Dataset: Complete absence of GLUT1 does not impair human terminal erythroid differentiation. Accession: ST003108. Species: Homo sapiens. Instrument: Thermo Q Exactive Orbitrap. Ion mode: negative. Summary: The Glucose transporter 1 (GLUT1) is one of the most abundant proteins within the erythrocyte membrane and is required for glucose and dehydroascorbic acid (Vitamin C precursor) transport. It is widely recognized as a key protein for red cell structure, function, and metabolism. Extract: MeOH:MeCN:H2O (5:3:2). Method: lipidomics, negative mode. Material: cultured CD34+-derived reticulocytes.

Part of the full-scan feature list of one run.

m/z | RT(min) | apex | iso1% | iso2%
197.1177 | 2.73 | 2.0e4 | - | -
431.3163 | 2.74 | 8.8e4 | - | -
205.6353 | 2.74 | 6.8e4 | - | -
886.5454 | 2.74 | 6.1e4 | 42 | -
624.4251 | 2.74 | 5.8e4 | - | -
435.3481 | 2.74 | 5.0e4 | - | -
951.6009 | 2.74 | 4.5e4 | 79 | -
417.3380 | 2.74 | 4.1e4 | - | -
461.3275 | 2.74 | 3.4e4 | - | -
227.1286 | 2.74 | 2.4e4 | - | -
477.3584 | 2.75 | 1.8e5 | - | -
890.5765 | 2.75 | 1.6e5 | 56 | -
282.2452 | 2.75 | 6.7e4 | - | -
145.0494 | 2.75 | 4.6e4 | - | -
611.5441 | 2.75 | 2.6e4 | - | -
270.2158 | 2.75 | 2.2e4 | - | -
225.1240 | 2.75 | 1.9e4 | - | -
774.4439 | 2.75 | 1.8e5 | 43 | -
590.3830 | 2.75 | 1.7e5 | - | -
880.5925 | 2.75 | 1.4e5 | 64 | -
764.5089 | 2.75 | 7.5e4 | - | -
433.3324 | 2.75 | 6.0e4 | - | -
634.4099 | 2.75 | 5.1e4 | - | -
455.2656 | 2.75 | 4.4e4 | - | -
885.4907 | 2.75 | 3.4e4 | - | -
947.5062 | 2.75 | 3.4e4 | - | -
367.3222 | 2.75 | 2.9e4 | - | -
241.1082 | 2.75 | 2.3e4 | - | -
222.1245 | 2.75 | 2.1e4 | - | -
416.3131 | 2.76 | 1.8e5 | 18 | -
934.6031 | 2.76 | 1.7e5 | 51 | -
637.4111 | 2.76 | 1.7e5 | 39 | -
353.3175 | 2.76 | 1.3e5 | - | -
830.5561 | 2.76 | 9.3e4 | 54 | -
770.3980 | 2.76 | 9.2e4 | 58 | -
893.5411 | 2.76 | 7.7e4 | - | -
749.2344 | 2.76 | 7.6e4 | 54 | -
820.5681 | 2.76 | 7.4e4 | 39 | -
976.6118 | 2.76 | 6.8e4 | 52 | -
870.5509 | 2.76 | 5.5e4 | 46 | -
460.3393 | 2.76 | 5.0e4 | - | -
849.5168 | 2.76 | 4.9e4 | - | -
625.2281 | 2.76 | 4.3e4 | - | -
788.5085 | 2.76 | 4.1e4 | - | -
489.2685 | 2.76 | 4.0e4 | - | -
549.4163 | 2.76 | 3.4e4 | - | -
784.4775 | 2.76 | 3.3e4 | - | -
648.4252 | 2.76 | 2.9e4 | - | -
489.2491 | 2.76 | 2.5e4 | - | -
482.2544 | 2.76 | 2.3e4 | - | -
227.1075 | 2.76 | 2.0e4 | - | -
818.5557 | 2.77 | 1.5e5 | 45 | -
888.5605 | 2.77 | 9.7e4 | 52 | -
932.5870 | 2.77 | 8.4e4 | 56 | -
897.5810 | 2.77 | 6.7e4 | - | -
960.6183 | 2.77 | 5.1e4 | 67 | -
613.4478 | 2.77 | 5.1e4 | - | -
453.3949 | 2.77 | 3.9e4 | - | -
835.5539 | 2.77 | 3.2e4 | - | -
465.3579 | 2.77 | 2.8e4 | - | -
255.1240 | 2.77 | 2.4e4 | - | -
702.4715 | 2.77 | 2.3e4 | - | -
299.1866 | 2.77 | 2.2e4 | - | -
134.0460 | 2.77 | 1.9e4 | - | -
399.0972 | 2.78 | 1.3e5 | - | -
243.1237 | 2.78 | 1.2e5 | - | -
427.3542 | 2.78 | 1.1e5 | - | -
930.5713 | 2.78 | 5.0e4 | - | -
490.2524 | 2.78 | 4.3e4 | - | -
875.1454 | 2.78 | 2.1e4 | - | -
355.3219 | 2.79 | 3.4e4 | - | -
904.5930 | 2.79 | 3.2e4 | 69 | -
879.5742 | 2.79 | 2.7e4 | - | -
180.1022 | 2.79 | 2.7e4 | - | -
858.5519 | 2.79 | 2.4e4 | - | -
248.1405 | 2.79 | 1.8e4 | - | -
610.4093 | 2.80 | 1.9e5 | 41 | 12
423.3846 | 2.80 | 1.1e5 | 26 | -
558.3650 | 2.80 | 1.0e5 | - | -
704.4518 | 2.80 | 8.9e4 | - | -
351.2518 | 2.80 | 6.0e4 | - | -
693.2087 | 2.80 | 4.5e4 | - | -
673.2840 | 2.80 | 4.3e4 | - | -
728.4878 | 2.80 | 2.3e4 | - | -
212.1037 | 2.80 | 2.2e4 | - | -
810.4929 | 2.80 | 2.2e4 | - | -
211.1446 | 2.80 | 2.0e4 | - | -
125.0708 | 2.80 | 2.0e4 | - | -
461.1165 | 2.81 | 7.8e4 | - | -
617.2578 | 2.81 | 5.8e4 | - | -
949.5221 | 2.81 | 5.2e4 | 51 | -
678.4368 | 2.81 | 4.1e4 | - | -
792.5394 | 2.81 | 3.9e4 | - | -
931.5743 | 2.81 | 3.3e4 | - | -
437.4002 | 2.81 | 2.7e4 | - | -
219.1750 | 2.81 | 2.0e4 | - | -
968.1941 | 2.81 | 1.9e4 | - | -
666.4359 | 2.81 | 1.2e5 | 31 | -
475.3431 | 2.81 | 9.3e4 | - | -
1480.8464 | 2.81 | 5.5e4 | - | -
